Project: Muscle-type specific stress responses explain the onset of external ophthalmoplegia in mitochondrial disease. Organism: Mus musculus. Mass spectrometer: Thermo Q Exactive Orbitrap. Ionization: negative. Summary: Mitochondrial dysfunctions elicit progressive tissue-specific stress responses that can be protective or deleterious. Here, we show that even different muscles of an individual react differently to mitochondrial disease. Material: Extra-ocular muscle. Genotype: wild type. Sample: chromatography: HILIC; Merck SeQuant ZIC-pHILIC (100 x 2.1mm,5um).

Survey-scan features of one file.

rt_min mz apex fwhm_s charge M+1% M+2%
0.13 121.041 2.8e5 13 - - -
0.27 59.014 1.5e6 5 - - -
0.41 60.988 1.8e6 6 - - -
0.43 73.030 1.8e5 12 - - -
0.45 61.006 5.4e6 5 - - -
0.47 59.997 2.7e5 12 - - -
0.51 171.139 2.0e5 14 - - -
0.53 102.056 2.0e5 21 - - -
0.59 61.005 5.0e6 6 - - -
0.61 61.006 1.8e6 6 - - -
0.67 87.045 2.4e5 12 - - -
0.69 61.005 5.4e6 5 - - -
0.71 59.014 1.7e6 56 - - -
0.71 96.970 2.7e5 57 - - -
0.73 60.980 3.0e6 5 - - -
0.75 60.998 2.2e6 5 - - -
0.75 60.988 1.7e6 8 - - -
0.77 59.997 2.7e5 36 - - -
0.79 86.025 2.3e5 13 - - -
0.89 90.028 2.0e5 27 - - -
0.91 117.020 1.9e5 10 - - -
0.99 121.041 2.8e5 33 - - -
0.99 75.009 2.1e5 20 - - -
1.01 60.990 1.6e6 5 - - -
1.01 61.012 4.0e5 7 - - -
1.07 60.988 2.0e6 10 - - -
1.09 102.057 2.7e5 26 - - -
1.09 87.045 2.4e5 22 - - -
1.11 116.072 2.8e5 8 - - -
1.11 101.025 1.9e5 5 - - -
1.13 89.025 4.2e6 35 - - -
1.13 86.025 2.1e5 8 - - -
1.17 62.013 3.0e5 31 - - -
1.19 60.981 5.1e6 5 - - -
1.19 116.929 2.7e5 33 - - -
1.23 213.078 1.5e5 17 - - -
1.33 75.009 2.2e5 12 - - -
1.35 60.988 2.1e6 13 - - -
1.35 199.170 2.2e5 7 - - -
1.37 61.006 2.2e6 5 - - -
1.39 61.005 2.8e6 7 - - -
1.43 60.980 2.6e6 6 - - -
1.43 87.045 2.0e5 11 - - -
1.43 91.649 1.6e5 10 - - -
1.45 60.982 2.0e6 5 - - -
1.53 213.078 2.4e5 38 - - -
1.61 171.139 1.8e5 10 - - -
1.63 129.092 2.7e5 18 - - -
1.65 85.030 2.7e5 8 - - -
1.67 89.025 4.6e6 8 1 5 -
1.69 60.988 2.1e6 6 - - -
1.69 60.989 1.2e6 17 - - -
1.69 121.041 2.3e5 20 - - -
1.71 62.013 3.1e5 18 - - -
1.71 87.045 2.0e5 17 - - -
1.81 60.980 3.5e6 5 - - -
1.81 100.986 1.6e5 27 - - -
1.83 96.970 2.4e5 13 - - -
1.85 87.009 4.0e5 47 - - -
1.85 73.030 2.0e5 14 - - -
1.89 60.980 5.6e6 4 - - -
1.89 116.929 2.3e5 18 - - -
1.89 199.170 2.0e5 7 - - -
1.91 60.981 3.1e6 6 - - -
1.93 116.072 2.9e5 43 - - -
2.02 465.305 2.2e6 11 1 31 -
2.02 339.327 7.0e5 6 - - -
2.04 398.234 6.8e5 9 - - -
2.06 339.200 1.4e6 17 - - -
2.06 283.388 1.3e6 9 - - -
2.08 337.312 1.2e6 16 - - -
2.08 567.537 1.2e6 6 - - -
2.10 311.295 3.2e6 15 - - -
2.10 311.169 3.1e6 15 - - -
2.10 325.184 2.4e6 16 - - -
2.10 304.237 2.2e6 14 - - -
2.10 341.270 1.7e6 16 - - -
2.10 77.271 8.8e5 13 - - -
2.10 70.818 7.6e5 17 - - -
2.10 256.126 7.5e5 6 - - -
2.12 255.251 3.7e6 13 - - -
2.12 297.280 1.8e6 15 - - -
2.12 473.283 1.6e6 15 - - -
2.12 77.272 1.2e6 15 - - -
2.12 727.420 1.1e6 9 - - -
2.12 112.052 9.5e5 116 - - -
2.14 277.217 1.9e6 9 - - -
2.14 301.239 8.8e5 12 - - -
2.14 525.489 8.1e5 9 - - -
2.14 309.280 7.7e5 12 - - -
2.16 327.233 3.4e6 13 - - -
2.16 63.809 2.8e6 13 - - -
2.16 641.574 2.1e6 15 - - -
2.16 325.275 1.8e6 13 - - -
2.16 60.988 1.4e6 15 - - -
2.16 329.249 1.3e6 7 - - -
2.16 295.264 1.1e6 16 - - -
2.16 427.307 1.1e6 10 - - -
2.16 283.140 1.1e6 5 - - -
2.16 355.286 6.9e5 8 - - -
2.16 91.649 5.6e5 22 - - -
2.16 58.005 5.3e5 10 - - -
2.18 253.217 4.7e6 14 - - -
2.18 265.148 4.6e6 15 - - -
2.18 295.228 3.5e6 13 - - -
2.18 275.202 2.6e6 10 - - -
2.18 409.311 2.6e6 12 - - -
2.18 277.181 1.9e6 14 - - -
2.18 267.233 1.8e6 15 - - -
2.18 225.186 1.2e6 10 - - -
2.20 199.170 3.7e6 12 - - -
2.20 236.105 2.3e6 9 - - -
2.20 483.442 1.9e6 8 - - -
2.20 257.212 1.8e6 15 - - -
2.20 258.241 1.6e6 15 - - -
2.20 239.129 1.5e6 9 - - -
2.20 255.271 1.3e6 9 - - -
2.20 333.220 1.3e6 12 - - -
2.20 319.228 1.2e6 13 - - -
2.22 311.223 4.9e6 14 1 14 -
2.22 585.511 4.3e6 10 1 35 -
2.22 255.197 3.0e6 14 - - -
2.22 285.243 2.2e6 16 - - -
2.22 283.228 2.0e6 12 - - -
2.22 255.255 1.9e6 7 - - -
2.22 269.176 1.4e6 9 - - -
2.22 309.172 1.2e6 16 - - -
2.22 327.197 1.1e6 14 - - -
2.22 311.259 1.0e6 16 - - -
2.22 227.293 6.7e5 8 - - -
2.24 283.191 2.2e6 12 - - -
2.24 213.186 2.0e6 9 - - -
2.24 285.207 1.8e6 17 - - -
2.24 221.155 1.5e6 15 - - -
2.24 388.299 1.4e6 22 - - -
2.24 419.321 1.4e6 16 - - -
2.24 642.578 1.0e6 16 - - -
2.24 271.191 7.7e5 13 - - -
2.26 401.291 4.5e6 23 - - -
2.26 315.254 4.3e6 14 - - -
2.26 255.121 3.3e6 8 - - -
2.26 241.181 2.7e6 14 - - -
2.26 163.124 1.6e6 8 - - -
2.26 327.254 1.5e6 20 - - -
2.26 193.090 1.3e6 9 - - -
2.26 285.280 1.1e6 17 - - -
2.26 220.147 9.8e5 14 - - -
2.26 194.989 8.3e5 10 - - -
2.26 201.150 8.2e5 9 - - -
2.28 313.238 4.3e6 17 1 22 -
2.28 243.196 2.3e6 15 - - -
2.28 390.286 1.8e6 22 - - -
2.28 337.331 1.6e6 20 - - -
2.28 373.260 1.2e6 14 - - -
2.28 393.278 1.0e6 12 - - -
2.28 255.276 6.8e5 8 - - -
2.28 715.612 6.0e5 9 - - -
2.28 87.009 4.8e5 23 - - -
2.30 227.165 2.0e6 12 - - -
2.30 171.139 1.5e6 14 - - -
2.30 253.145 1.3e6 12 - - -
2.30 257.139 1.2e6 13 - - -
2.30 255.160 9.4e5 13 - - -
2.30 215.129 8.1e5 13 - - -
2.30 398.328 5.8e5 14 - - -
2.30 355.249 4.9e5 8 - - -
2.32 329.270 3.8e6 21 1 28 -
2.32 435.250 3.4e6 16 1 28 -
2.32 156.116 3.0e6 8 - - -
2.32 213.150 2.1e6 12 1 25 -
2.32 287.223 1.3e6 12 - - -
2.32 268.068 1.0e6 8 - - -
2.32 229.181 1.0e6 17 - - -
2.33 358.305 2.7e6 21 - - -
2.33 402.294 1.2e6 22 - - -
2.33 373.296 1.1e6 13 - - -
2.33 187.134 8.9e5 14 - - -
2.33 522.284 8.2e5 20 - - -
2.33 619.291 7.0e5 13 - - -
2.33 301.202 5.9e5 12 - - -
2.33 185.155 5.7e5 8 - - -
2.33 391.289 5.2e5 21 - - -
2.33 233.430 5.0e5 10 - - -
2.35 336.327 5.0e6 31 - - -
2.35 418.318 3.8e6 30 - - -
2.35 371.281 1.6e6 20 - - -
2.35 241.145 9.2e5 16 - - -
2.35 217.053 7.0e5 7 - - -
2.37 60.981 3.9e6 6 - - -
2.37 299.223 2.1e6 16 - - -
2.37 60.989 2.0e6 21 - - -
2.37 60.998 1.6e6 14 - - -
2.37 173.118 9.8e5 12 - - -
2.37 155.108 5.9e5 15 - - -
2.39 199.134 2.4e6 10 - - -
2.39 112.052 9.5e5 35 - - -
2.39 91.040 4.1e5 27 - - -
2.41 201.113 2.9e6 10 - - -
2.41 215.165 1.2e6 23 - - -
2.41 149.609 1.0e6 7 - - -
2.41 257.176 8.1e5 20 - - -
2.41 243.233 7.3e5 17 - - -
2.41 225.113 6.4e5 12 - - -
2.41 170.113 4.6e5 8 - - -
2.41 308.296 4.1e5 15 - - -
2.43 149.108 3.3e6 9 - - -
2.43 329.234 1.4e6 21 - - -
2.43 461.312 1.1e6 9 - - -
2.43 237.124 9.0e5 43 - - -
2.43 194.082 5.4e5 17 - - -
2.43 599.321 4.6e5 16 - - -
2.43 205.160 4.3e5 19 - - -
2.45 60.980 1.9e6 6 - - -
2.45 226.181 6.0e5 13 - - -
2.45 211.134 4.0e5 8 - - -
2.45 462.299 4.0e5 8 - - -
2.47 524.278 7.3e5 22 - - -
2.47 321.044 5.2e5 13 - - -
2.49 143.108 3.1e6 17 - - -
2.49 185.118 3.0e6 12 - - -
2.49 285.207 1.8e6 13 - - -
2.49 512.268 9.9e5 19 - - -
2.49 227.129 8.8e5 16 - - -
2.49 142.602 6.2e5 12 - - -
2.51 482.216 7.8e5 8 - - -
2.51 164.113 7.3e5 24 - - -
2.51 478.294 7.2e5 15 - - -
2.51 315.145 7.2e5 13 - - -
2.51 217.108 4.5e5 13 - - -
2.51 286.079 3.5e5 17 - - -
2.53 142.100 3.5e6 9 - - -
2.53 315.218 3.9e5 12 - - -
2.55 213.113 1.0e6 15 - - -
2.55 165.041 9.3e5 14 - - -
2.55 249.171 6.0e5 9 - - -
2.55 452.278 5.9e5 17 - - -
2.55 163.105 5.3e5 17 - - -
2.57 129.092 2.1e6 10 - - -
2.57 171.121 4.6e5 17 - - -
2.57 130.095 3.9e5 7 - - -
2.57 153.092 3.7e5 16 - - -
2.57 197.118 2.7e5 10 - - -
2.59 283.139 3.4e5 6 - - -
2.61 288.254 3.9e5 10 - - -
2.61 156.013 3.4e5 5 - - -
2.61 59.985 3.3e5 16 - - -
2.62 145.087 8.5e5 26 - - -
2.62 175.098 7.5e5 9 - - -
2.62 153.019 5.5e5 15 - - -
2.62 317.161 4.9e5 17 - - -
2.62 57.145 2.6e5 9 - - -
2.64 197.082 4.7e5 28 - - -
2.64 268.203 4.5e5 17 - - -
2.64 141.092 3.9e5 27 - - -
2.66 171.103 4.5e6 14 1 11 -
2.66 271.191 2.1e6 8 1 11 -
2.66 187.134 1.1e6 8 - - -
2.66 195.066 5.9e5 12 - - -
2.66 170.119 4.2e5 21 - - -
2.66 156.097 4.1e5 10 - - -
2.66 200.101 3.0e5 24 - - -
2.68 179.071 5.6e6 9 1 12 -
2.68 135.092 3.9e6 8 - - -
2.68 183.103 3.0e6 15 - - -
2.68 418.245 4.9e5 9 - - -
2.68 260.223 4.0e5 9 - - -
2.68 253.181 1.9e5 14 - - -
2.70 135.594 7.5e5 7 - - -
2.70 157.105 6.5e5 8 - - -
2.70 203.093 2.9e5 9 - - -
2.70 79.958 2.8e5 14 - - -
2.70 154.064 2.4e5 6 - - -
2.72 115.077 3.3e6 5 - - -
2.72 300.182 2.0e6 8 1 20 -
2.72 163.077 2.6e5 13 - - -
2.74 296.100 4.3e6 9 1 12 10
2.74 241.108 3.0e5 17 - - -
2.74 167.071 2.9e5 17 - - -
2.76 243.124 4.1e5 19 - - -
2.78 145.123 4.8e5 7 - - -
2.78 169.123 3.4e5 21 - - -
2.78 212.093 3.0e5 10 - - -
2.78 156.103 2.7e5 13 - - -
2.78 331.140 2.3e5 9 - - -
2.78 175.134 2.0e5 6 - - -
2.80 187.098 1.2e6 12 - - -
2.80 158.061 4.0e5 14 - - -
2.80 112.986 4.0e5 9 - - -
2.80 236.106 3.5e5 19 - - -
2.80 227.092 1.9e5 7 - - -
2.82 407.281 2.1e6 8 1 30 -
2.82 254.116 9.9e5 7 - - -
2.82 172.991 8.5e5 13 - - -
2.82 149.061 6.4e5 6 - - -
2.82 232.192 4.6e5 6 - - -
2.82 202.109 3.4e5 5 - - -
2.82 62.013 2.2e5 8 - - -
2.82 60.022 1.9e5 7 - - -
2.84 157.087 5.3e6 7 - - -
2.84 128.084 3.8e6 6 - - -
2.84 181.087 2.3e6 7 - - -
2.84 257.176 1.8e6 6 1 17 -
2.84 173.118 1.1e6 6 - - -
2.84 168.030 7.5e5 7 - - -
2.84 128.586 4.4e5 5 - - -
2.84 217.108 4.3e5 10 - - -
2.84 141.056 2.9e5 14 - - -
2.86 121.077 5.5e6 5 - - -
2.86 143.071 3.9e6 6 - - -
2.86 151.040 3.6e6 7 1 11 -
2.86 169.087 3.5e6 6 - - -
2.86 185.082 3.1e6 6 1 12 -
2.86 190.145 3.0e6 8 1 9 -
2.86 199.098 2.9e6 21 - - -
2.86 243.160 2.8e6 6 - - -
2.86 131.071 1.9e6 6 - - -
2.86 229.144 1.4e6 6 - - -
2.86 159.103 1.4e6 9 - - -
2.86 161.118 1.1e6 6 - - -
2.86 150.097 1.0e6 6 - - -
2.86 173.082 7.5e5 7 - - -
2.86 136.082 7.1e5 5 - - -
2.86 273.171 6.0e5 7 - - -
2.86 201.077 5.2e5 6 - - -
2.86 215.092 5.1e5 12 - - -
2.86 127.077 4.7e5 23 - - -
2.86 213.078 4.5e5 8 - - -
2.86 142.082 3.8e5 5 - - -
2.86 333.156 3.7e5 6 - - -
2.86 241.144 3.6e5 5 - - -
2.86 165.056 3.3e5 9 - - -
2.86 125.061 3.1e5 13 - - -
2.86 199.595 3.0e5 5 - - -
2.88 171.066 2.8e6 6 - - -
2.88 129.056 1.8e6 24 - - -
2.88 101.061 1.4e6 7 - - -
2.88 186.114 1.3e6 6 - - -
2.88 264.137 1.1e6 6 - - -
2.88 114.069 1.1e6 5 - - -
2.88 287.186 5.9e5 6 - - -
2.88 178.051 4.9e5 6 - - -
2.88 157.051 4.5e5 7 - - -
2.88 259.155 4.4e5 5 - - -
2.88 115.040 4.0e5 13 - - -
2.88 187.061 3.8e5 6 - - -
2.88 203.092 3.6e5 6 - - -
2.90 117.056 4.5e5 10 - - -
2.90 103.040 4.4e5 17 - - -
2.90 73.030 2.4e5 6 - - -
2.93 85.030 5.0e5 29 - - -
2.95 91.040 3.6e5 43 - - -
2.95 96.970 3.1e5 27 - - -
2.95 117.020 1.9e5 27 - - -
2.95 116.929 1.8e5 12 - - -
2.99 60.989 1.7e6 6 - - -
3.01 149.001 3.5e6 7 - - -
3.03 169.098 2.3e5 16 - - -
3.05 89.025 4.9e6 81 - - -
3.07 233.155 1.8e5 12 - - -
3.07 159.103 1.7e5 18 - - -
3.09 104.080 6.4e5 19 - - -
3.09 60.021 3.7e5 56 - - -
3.09 116.072 3.5e5 67 - - -
3.09 156.013 3.0e5 39 - - -
3.09 242.007 2.4e5 15 - - -
3.09 90.972 2.4e5 23 - - -
3.11 197.058 3.4e5 5 - - -
3.15 255.226 2.8e5 20 - - -
3.19 59.997 3.1e5 36 - - -
3.23 89.025 5.5e6 60 - - -
3.23 218.103 9.8e5 12 - - -
3.23 62.013 3.6e5 29 - - -
3.25 169.098 2.5e5 8 - - -
3.25 201.113 2.5e5 15 - - -
3.32 131.071 3.0e5 26 - - -
3.34 102.056 3.0e5 35 - - -
3.38 128.084 2.8e5 22 - - -
3.40 188.986 1.5e6 27 - - -
3.40 57.034 3.4e5 18 - - -
3.40 79.958 2.7e5 23 - - -
3.40 257.239 2.6e5 32 - - -
3.42 61.006 2.8e6 6 - - -
3.46 149.001 3.9e6 35 1 6 -
3.46 179.012 8.0e5 42 - - -
3.48 60.998 7.9e5 13 - - -
3.48 242.007 2.3e5 9 - - -
3.48 171.103 2.0e5 6 - - -
3.50 61.006 5.1e6 7 - - -
3.52 75.026 1.4e6 9 - - -
3.52 133.087 2.2e5 15 - - -
3.54 157.051 2.1e5 5 - - -
3.56 76.012 4.6e6 36 - - -
3.56 87.045 7.4e5 54 - - -
3.58 60.997 1.6e6 16 - - -
3.58 156.013 4.0e5 32 - - -
3.58 199.170 3.1e5 25 - - -
3.60 61.006 5.1e6 9 - - -
3.62 62.997 4.9e6 12 - - -
3.62 77.013 1.8e6 36 - - -
3.68 89.061 1.6e6 39 - - -
